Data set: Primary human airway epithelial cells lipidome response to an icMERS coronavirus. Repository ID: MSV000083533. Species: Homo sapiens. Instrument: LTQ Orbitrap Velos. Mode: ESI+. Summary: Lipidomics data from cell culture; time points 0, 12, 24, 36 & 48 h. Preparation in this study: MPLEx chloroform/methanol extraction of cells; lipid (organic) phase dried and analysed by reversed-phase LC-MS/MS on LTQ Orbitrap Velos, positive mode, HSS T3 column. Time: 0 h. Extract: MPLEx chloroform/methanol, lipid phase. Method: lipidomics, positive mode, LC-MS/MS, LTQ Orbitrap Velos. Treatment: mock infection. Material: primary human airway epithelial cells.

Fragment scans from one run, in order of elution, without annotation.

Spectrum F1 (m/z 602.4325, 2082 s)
#mz | Int. [%]
299.289 | 70
387.254 | 9
414.340 | 11
459.479 | 10
472.335 | 8
497.407 | 22
498.354 | 8
504.571 | 12
508.651 | 11
514.881 | 14
515.532 | 49
528.658 | 9
542.455 | 15
544.461 | 27
557.559 | 25
566.643 | 13
567.534 | 17
572.446 | 8
583.493 | 15
584.467 | 90
585.490 | 100
594.054 | 13

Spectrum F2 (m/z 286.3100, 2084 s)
#mz | Int. [%]
177.091 | 11
225.155 | 4
226.215 | 8
240.223 | 5
244.153 | 7
268.279 | 100
269.159 | 52

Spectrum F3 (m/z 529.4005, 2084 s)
#mz | Int. [%]
211.052 | 9
262.919 | 5
267.115 | 18
347.104 | 7
361.156 | 7
417.219 | 95
473.282 | 100

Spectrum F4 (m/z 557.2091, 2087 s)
#mz | Int. [%]
183.207 | 11
299.211 | 9
339.955 | 10
371.314 | 5
446.315 | 4
499.272 | 4
538.549 | 14
539.633 | 51
540.262 | 100

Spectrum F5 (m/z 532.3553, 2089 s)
#mz | Int. [%]
371.330 | 9
377.070 | 8
387.240 | 7
391.391 | 14
430.376 | 7
445.336 | 7
447.274 | 10
448.347 | 9
455.249 | 7
469.154 | 8
473.445 | 13
474.534 | 31
475.390 | 10
476.385 | 45
488.348 | 14
489.331 | 7
496.439 | 9
497.391 | 37
500.249 | 16
514.437 | 100
515.350 | 68
523.988 | 7

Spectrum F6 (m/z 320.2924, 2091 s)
#mz | Int. [%]
123.116 | 7
137.158 | 5
148.153 | 4
152.187 | 9
176.182 | 5
233.210 | 5
235.151 | 13
236.251 | 8
260.110 | 5
261.191 | 9
264.996 | 45
267.303 | 5
276.216 | 5
278.893 | 7
284.271 | 4
285.091 | 7
292.202 | 8
301.192 | 24
302.201 | 100
303.142 | 45
304.237 | 5

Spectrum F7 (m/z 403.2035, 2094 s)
#mz | Int. [%]
347.174 | 100
384.405 | 12
385.346 | 15

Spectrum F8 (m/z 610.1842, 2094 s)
#mz | Int. [%]
149.045 | 16
167.056 | 6
221.085 | 24
239.095 | 17
281.052 | 11
285.010 | 28
299.062 | 24
344.976 | 5
355.070 | 100
400.985 | 10
415.037 | 11
418.996 | 8

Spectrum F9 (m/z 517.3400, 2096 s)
#mz | Int. [%]
348.144 | 12
349.147 | 13
403.203 | 9
404.207 | 59
405.210 | 100
460.270 | 16
461.273 | 63
517.335 | 11

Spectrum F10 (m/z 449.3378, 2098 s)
#mz | Int. [%]
123.164 | 4
229.134 | 5
361.297 | 4
364.120 | 5
375.312 | 4
377.273 | 5
389.293 | 16
391.438 | 10
393.330 | 5
413.360 | 10
431.362 | 100
432.355 | 13
433.168 | 9

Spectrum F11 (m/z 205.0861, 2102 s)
#mz | Int. [%]
123.158 | 7
145.157 | 24
147.005 | 37
147.946 | 22
149.030 | 100
150.175 | 6
159.181 | 10
163.193 | 26
187.204 | 39
188.208 | 12

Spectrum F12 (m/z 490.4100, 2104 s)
#mz | Int. [%]
283.282 | 100
415.339 | 6
433.368 | 8
434.296 | 45
472.520 | 7
473.401 | 62

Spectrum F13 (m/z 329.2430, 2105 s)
#mz | Int. [%]
174.996 | 4
181.152 | 6
183.069 | 6
197.152 | 7
203.210 | 4
207.179 | 10
209.086 | 100
219.072 | 4
233.202 | 6
251.090 | 15
253.004 | 25
254.006 | 5
255.184 | 15
268.255 | 9
269.188 | 9
270.129 | 4
283.325 | 6
293.249 | 7
301.330 | 4
311.205 | 53
312.336 | 53

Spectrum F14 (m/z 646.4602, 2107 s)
#mz | Int. [%]
221.056 | 9
365.369 | 9
485.521 | 9
497.295 | 9
498.497 | 9
503.471 | 8
504.530 | 9
505.599 | 10
510.098 | 9
516.132 | 9
534.413 | 17
561.310 | 20
585.487 | 11
586.544 | 19
587.357 | 13
588.523 | 13
589.679 | 9
603.290 | 27
611.539 | 13
626.563 | 11
628.533 | 97
629.562 | 100

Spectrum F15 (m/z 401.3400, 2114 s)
#mz | Int. [%]
193.148 | 5
253.287 | 5
257.268 | 5
271.147 | 6
275.158 | 4
301.189 | 6
327.291 | 4
341.249 | 8
355.349 | 5
365.305 | 40
383.362 | 100
384.365 | 17

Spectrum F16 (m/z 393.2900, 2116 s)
#mz | Int. [%]
113.084 | 35
115.128 | 5
123.141 | 5
137.140 | 4
148.989 | 61
150.032 | 61
151.094 | 43
167.148 | 13
168.172 | 14
169.014 | 9
261.298 | 8
262.144 | 15
263.203 | 20
279.147 | 20
280.163 | 67
281.249 | 100
333.278 | 15
334.377 | 5
337.344 | 5
357.363 | 7
375.278 | 77
376.282 | 16

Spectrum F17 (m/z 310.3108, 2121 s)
#mz | Int. [%]
95.116 | 8
97.117 | 13
111.127 | 6
139.095 | 5
142.174 | 6
167.172 | 9
170.166 | 15
198.141 | 46
209.159 | 7
212.124 | 46
222.130 | 11
223.142 | 9
226.272 | 49
240.279 | 44
250.062 | 14
254.267 | 38
269.091 | 6
275.280 | 55
278.281 | 7
292.279 | 65
293.274 | 100
294.086 | 11

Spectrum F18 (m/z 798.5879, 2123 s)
#mz | Int. [%]
98.900 | 4
102.070 | 5
106.939 | 5
162.956 | 9
184.073 | 100
195.194 | 5
207.998 | 48
216.959 | 5
290.235 | 5
317.079 | 6
317.178 | 6
428.770 | 6
483.552 | 6
539.037 | 5
562.334 | 6
613.515 | 7
623.566 | 5
703.254 | 5
707.074 | 5
732.014 | 6

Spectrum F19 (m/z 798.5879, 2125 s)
#mz | Int. [%]
184.134 | 7
207.990 | 11
390.413 | 7
515.344 | 14
529.482 | 11
591.732 | 16
607.540 | 9
657.630 | 19
667.604 | 7
700.749 | 7
711.620 | 12
713.426 | 24
733.293 | 6
739.543 | 100
740.557 | 13
741.576 | 8
755.316 | 15
756.244 | 12
762.439 | 8
764.493 | 6
780.583 | 36
781.469 | 15

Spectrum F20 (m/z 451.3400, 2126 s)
#mz | Int. [%]
340.277 | 8
349.359 | 5
363.306 | 4
367.129 | 4
377.278 | 6
389.356 | 5
391.258 | 27
392.314 | 28
393.377 | 6
409.484 | 4
415.340 | 7
433.359 | 100
434.365 | 12

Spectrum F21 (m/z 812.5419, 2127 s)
#mz | Int. [%]
184.089 | 7
207.962 | 76
454.212 | 7
605.617 | 84
627.605 | 43
645.645 | 5
714.658 | 40
725.594 | 100
752.588 | 4
753.635 | 8
754.655 | 6
794.546 | 5
795.613 | 5

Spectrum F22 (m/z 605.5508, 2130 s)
#mz | Int. [%]
151.066 | 1
165.182 | 2
247.247 | 4
249.188 | 3
265.313 | 22
267.299 | 8
321.354 | 3
349.314 | 1
379.405 | 1
475.223 | 2
517.435 | 2
529.428 | 3
531.526 | 5
543.544 | 1
545.477 | 2
547.541 | 2
549.474 | 1
569.566 | 2
571.381 | 1
587.485 | 14
588.508 | 6
605.545 | 100

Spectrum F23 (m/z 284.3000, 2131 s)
#mz | Int. [%]
123.135 | 5
151.124 | 6
156.868 | 5
165.880 | 8
186.973 | 5
202.150 | 10
206.989 | 5
210.158 | 5
214.161 | 7
223.168 | 5
224.186 | 46
225.110 | 6
227.111 | 6
239.161 | 8
241.174 | 4
247.183 | 4
248.272 | 8
249.312 | 11
252.222 | 10
266.252 | 100
267.235 | 63
268.049 | 7

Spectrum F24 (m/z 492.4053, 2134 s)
#mz | Int. [%]
271.109 | 6
285.320 | 12
330.220 | 6
352.395 | 6
362.277 | 10
373.298 | 10
379.362 | 6
392.658 | 7
399.362 | 6
402.963 | 7
407.262 | 16
421.354 | 6
432.306 | 39
433.415 | 9
434.326 | 17
435.342 | 6
447.689 | 11
456.482 | 7
457.321 | 14
474.322 | 100
475.330 | 78
476.529 | 6

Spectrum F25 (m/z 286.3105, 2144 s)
#mz | Int. [%]
177.083 | 11
226.056 | 9
240.241 | 8
244.284 | 7
251.241 | 5
268.253 | 100
269.208 | 43

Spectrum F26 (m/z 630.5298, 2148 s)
#mz | Int. [%]
475.518 | 9
476.450 | 12
518.431 | 100
519.389 | 6
630.535 | 38

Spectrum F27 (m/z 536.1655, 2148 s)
#mz | Int. [%]
149.045 | 46
167.056 | 18
221.085 | 9
223.064 | 9
239.095 | 7
281.052 | 48
283.264 | 18
299.062 | 100
341.019 | 6
344.977 | 20
359.029 | 17
415.037 | 47

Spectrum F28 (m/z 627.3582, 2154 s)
#mz | Int. [%]
297.213 | 8
341.153 | 8
351.304 | 9
441.294 | 21
497.558 | 11
509.399 | 10
525.539 | 13
539.294 | 9
541.263 | 10
542.463 | 17
551.733 | 10
553.490 | 24
567.537 | 34
569.451 | 36
583.478 | 15
585.121 | 11
591.287 | 15
592.071 | 10
595.472 | 10
609.452 | 100
610.390 | 72
618.955 | 12

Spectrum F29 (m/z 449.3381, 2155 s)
#mz | Int. [%]
117.117 | 16
135.021 | 5
139.156 | 12
193.127 | 8
196.236 | 5
250.033 | 5
255.166 | 30
263.237 | 7
309.284 | 6
321.203 | 7
337.310 | 7
371.444 | 34
376.280 | 10
389.304 | 61
391.329 | 9
393.320 | 8
395.385 | 6
413.323 | 7
414.362 | 17
431.476 | 100
432.254 | 14
433.216 | 7

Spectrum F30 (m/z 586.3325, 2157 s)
#mz | Int. [%]
179.080 | 19
207.165 | 4
219.152 | 17
221.142 | 28
233.241 | 4
247.276 | 5
261.158 | 23
325.330 | 9
337.178 | 9
351.210 | 49
428.293 | 5
429.299 | 100
446.670 | 9
447.286 | 68
464.289 | 34
526.194 | 4
568.565 | 14
569.423 | 12

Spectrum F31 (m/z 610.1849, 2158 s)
#mz | Int. [%]
149.045 | 15
167.055 | 5
221.085 | 24
239.095 | 18
281.051 | 10
285.010 | 29
299.062 | 24
344.976 | 5
355.070 | 100
400.985 | 10
415.037 | 10
418.995 | 9

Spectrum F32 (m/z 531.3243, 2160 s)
#mz | Int. [%]
419.186 | 8
475.257 | 100

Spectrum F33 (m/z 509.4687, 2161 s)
#mz | Int. [%]
253.224 | 100
300.272 | 9
449.285 | 4
491.473 | 18

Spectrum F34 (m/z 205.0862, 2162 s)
#mz | Int. [%]
121.101 | 98
135.117 | 100
149.133 | 66
157.137 | 40
159.117 | 63
163.113 | 66
167.131 | 43
188.165 | 61
203.086 | 56

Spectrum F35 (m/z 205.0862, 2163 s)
#mz | Int. [%]
87.952 | 4
145.114 | 21
147.147 | 25
149.088 | 100
149.846 | 6
161.186 | 19
163.164 | 35
169.176 | 6
187.192 | 47

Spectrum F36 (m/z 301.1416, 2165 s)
#mz | Int. [%]
107.041 | 8
111.103 | 8
121.163 | 7
128.852 | 10
133.124 | 16
135.106 | 7
142.965 | 12
145.157 | 16
161.199 | 8
171.133 | 8
182.170 | 5
185.113 | 7
195.209 | 6
213.093 | 20
241.241 | 24
245.206 | 15
245.843 | 6
259.255 | 6
264.263 | 7
267.106 | 8
283.180 | 100
284.165 | 16

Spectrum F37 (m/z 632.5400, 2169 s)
#mz | Int. [%]
476.429 | 8
477.419 | 15
478.456 | 9
518.517 | 7
519.472 | 49
520.432 | 100
614.584 | 4
617.622 | 5

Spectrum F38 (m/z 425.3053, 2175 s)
#mz | Int. [%]
219.171 | 4
267.241 | 4
295.294 | 4
313.148 | 7
323.341 | 8
341.184 | 24
351.293 | 5
365.225 | 12
367.272 | 7
369.250 | 100
370.290 | 6
389.407 | 5
397.380 | 9
407.363 | 46
408.411 | 11

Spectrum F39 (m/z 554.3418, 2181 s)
#mz | Int. [%]
117.009 | 6
129.081 | 5
207.077 | 100
221.069 | 23
235.173 | 6
311.143 | 9
325.161 | 15
441.344 | 13
518.217 | 4
519.296 | 59
536.419 | 11
537.379 | 11

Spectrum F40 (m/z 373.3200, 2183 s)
#mz | Int. [%]
99.993 | 7
101.060 | 44
102.064 | 17
111.044 | 85
112.048 | 53
113.049 | 8
127.074 | 7
129.055 | 100
130.058 | 56
131.060 | 19
135.080 | 11
147.065 | 18
148.069 | 13
149.061 | 5
149.068 | 7
187.113 | 26
194.863 | 8
219.139 | 7
225.050 | 7
233.156 | 8
264.138 | 6
275.779 | 7

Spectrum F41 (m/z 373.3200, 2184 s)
#mz | Int. [%]
111.009 | 4
128.994 | 19
130.004 | 15
131.016 | 9
147.021 | 16
148.049 | 10
149.028 | 11
241.199 | 9
242.205 | 21
243.144 | 21
259.180 | 18
260.192 | 73
261.159 | 100
355.289 | 7

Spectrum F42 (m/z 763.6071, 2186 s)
#mz | Int. [%]
184.073 | 100
185.077 | 27
186.078 | 14

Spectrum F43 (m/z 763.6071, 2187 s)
#mz | Int. [%]
184.075 | 7
393.335 | 100
429.383 | 4
455.309 | 5
481.274 | 4
577.669 | 4
578.598 | 53
745.576 | 11
746.466 | 4

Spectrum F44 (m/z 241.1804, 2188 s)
#mz | Int. [%]
111.112 | 11
129.061 | 23
139.143 | 5
141.154 | 6
177.174 | 8
181.180 | 10
182.162 | 21
183.138 | 7
195.220 | 7
205.180 | 26
213.238 | 5
223.203 | 100

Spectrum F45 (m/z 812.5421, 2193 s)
#mz | Int. [%]
183.971 | 9
207.951 | 81
454.242 | 8
605.610 | 97
627.585 | 59
645.654 | 6
714.622 | 44
725.538 | 100
727.367 | 5
752.571 | 4
753.616 | 9
754.656 | 5
794.573 | 11

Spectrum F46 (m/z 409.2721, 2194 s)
#mz | Int. [%]
123.064 | 10
137.116 | 4
238.193 | 10
265.291 | 5
297.171 | 4
335.347 | 6
349.277 | 36
350.355 | 7
351.188 | 6
352.405 | 6
353.368 | 30
363.445 | 9
365.300 | 5
372.439 | 5
390.463 | 28
391.366 | 100
392.422 | 11

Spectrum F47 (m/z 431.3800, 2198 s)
#mz | Int. [%]
98.984 | 100
117.070 | 15
208.953 | 34
210.950 | 14
320.920 | 6
343.016 | 5
361.026 | 12
375.245 | 5
413.077 | 7
431.383 | 20

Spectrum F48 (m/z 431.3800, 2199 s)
#mz | Int. [%]
123.100 | 5
207.157 | 5
208.950 | 16
210.970 | 7
237.192 | 9
309.249 | 6
311.267 | 13
314.388 | 6
318.905 | 50
319.841 | 6
320.895 | 100
322.033 | 6
341.202 | 9
342.085 | 6
342.989 | 25
353.202 | 5
371.247 | 6
373.238 | 6
375.218 | 23
388.319 | 16
413.296 | 58
414.276 | 17

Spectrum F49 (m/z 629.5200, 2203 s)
#mz | Int. [%]
364.297 | 5
431.358 | 18
461.449 | 5
475.467 | 12
476.461 | 10
487.451 | 8
517.426 | 100
518.454 | 35
543.499 | 25
599.663 | 6
611.555 | 8
629.528 | 13

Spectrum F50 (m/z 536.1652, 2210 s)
#mz | Int. [%]
149.045 | 45
167.056 | 17
221.085 | 9
223.064 | 9
239.095 | 6
281.052 | 49
299.062 | 100
341.018 | 6
344.977 | 20
359.029 | 17
415.037 | 40

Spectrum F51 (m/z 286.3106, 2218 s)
#mz | Int. [%]
74.010 | 5
155.191 | 8
177.156 | 29
183.223 | 6
202.170 | 6
212.155 | 5
225.213 | 6
227.269 | 11
243.250 | 4
244.288 | 21
258.166 | 13
269.198 | 100

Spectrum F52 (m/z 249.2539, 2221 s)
#mz | Int. [%]
118.095 | 29
132.061 | 100
231.135 | 11

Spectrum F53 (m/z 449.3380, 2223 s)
#mz | Int. [%]
109.134 | 5
123.034 | 14
221.155 | 5
239.199 | 7
280.195 | 4
295.963 | 6
321.236 | 6
333.332 | 8
375.426 | 7
389.228 | 21
390.347 | 5
391.346 | 11
393.317 | 8
403.267 | 6
405.200 | 4
407.478 | 4
413.455 | 12
417.291 | 5
421.503 | 5
431.382 | 100
432.324 | 16
433.240 | 7

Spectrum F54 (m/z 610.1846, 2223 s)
#mz | Int. [%]
149.045 | 15
167.056 | 6
221.084 | 23
239.095 | 18
281.051 | 11
285.010 | 26
299.062 | 22
344.977 | 5
355.070 | 100
400.985 | 9
415.037 | 10
418.995 | 9

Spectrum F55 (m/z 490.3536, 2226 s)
#mz | Int. [%]
151.191 | 6
329.272 | 11
430.348 | 5
455.379 | 14
472.476 | 24
473.362 | 100

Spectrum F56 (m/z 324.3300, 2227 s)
#mz | Int. [%]
198.195 | 4
212.231 | 5
226.265 | 9
240.264 | 8
254.282 | 5
268.186 | 7
282.354 | 35
289.308 | 51
306.154 | 18
307.309 | 100

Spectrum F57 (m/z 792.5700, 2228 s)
#mz | Int. [%]
605.713 | 10
606.848 | 23
607.643 | 100
733.611 | 7
749.691 | 4
774.609 | 15
775.602 | 13

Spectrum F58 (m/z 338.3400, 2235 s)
#mz | Int. [%]
109.093 | 6
212.195 | 6
226.239 | 8
254.025 | 6
256.224 | 97
264.188 | 4
277.324 | 6
278.282 | 9
279.222 | 8
282.322 | 52
302.249 | 12
320.280 | 100
321.329 | 56

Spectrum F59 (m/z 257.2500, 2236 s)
#mz | Int. [%]
89.041 | 83
97.135 | 25
102.979 | 100
117.071 | 58
125.111 | 19
131.163 | 30
135.086 | 28
139.164 | 25
145.129 | 38
149.136 | 21
159.155 | 48
167.080 | 21
173.094 | 66
177.214 | 37
187.160 | 46
191.204 | 19
197.090 | 24
201.180 | 62
211.199 | 21
219.226 | 24
239.209 | 90
240.106 | 24

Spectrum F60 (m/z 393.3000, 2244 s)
#mz | Int. [%]
109.134 | 7
113.080 | 7
123.103 | 7
148.994 | 25
149.981 | 16
151.109 | 14
155.040 | 5
165.137 | 7
167.073 | 7
239.236 | 6
280.219 | 19
281.142 | 37
319.388 | 5
333.193 | 13
335.285 | 26
337.281 | 16
347.306 | 6
349.296 | 5
351.332 | 10
357.340 | 14
375.327 | 100
376.271 | 12

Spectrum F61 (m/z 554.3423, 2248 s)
#mz | Int. [%]
117.014 | 5
128.897 | 5
207.020 | 100
221.068 | 23
235.149 | 4
311.257 | 11
325.227 | 11
441.277 | 11
518.495 | 8
519.333 | 62
536.492 | 17
537.383 | 24

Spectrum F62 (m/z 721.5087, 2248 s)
#mz | Int. [%]
106.896 | 4
146.982 | 4
184.074 | 100
185.077 | 10
623.501 | 6

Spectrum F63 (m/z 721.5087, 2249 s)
#mz | Int. [%]
184.093 | 45
364.369 | 15
571.612 | 64
597.560 | 38
598.638 | 17
601.630 | 24
606.684 | 87
621.477 | 18
623.585 | 100
624.548 | 23
636.436 | 21
658.462 | 21
661.929 | 30
663.371 | 62
664.323 | 14
677.025 | 15
677.726 | 37
685.424 | 31
703.438 | 92
704.519 | 93
705.628 | 25
712.583 | 15
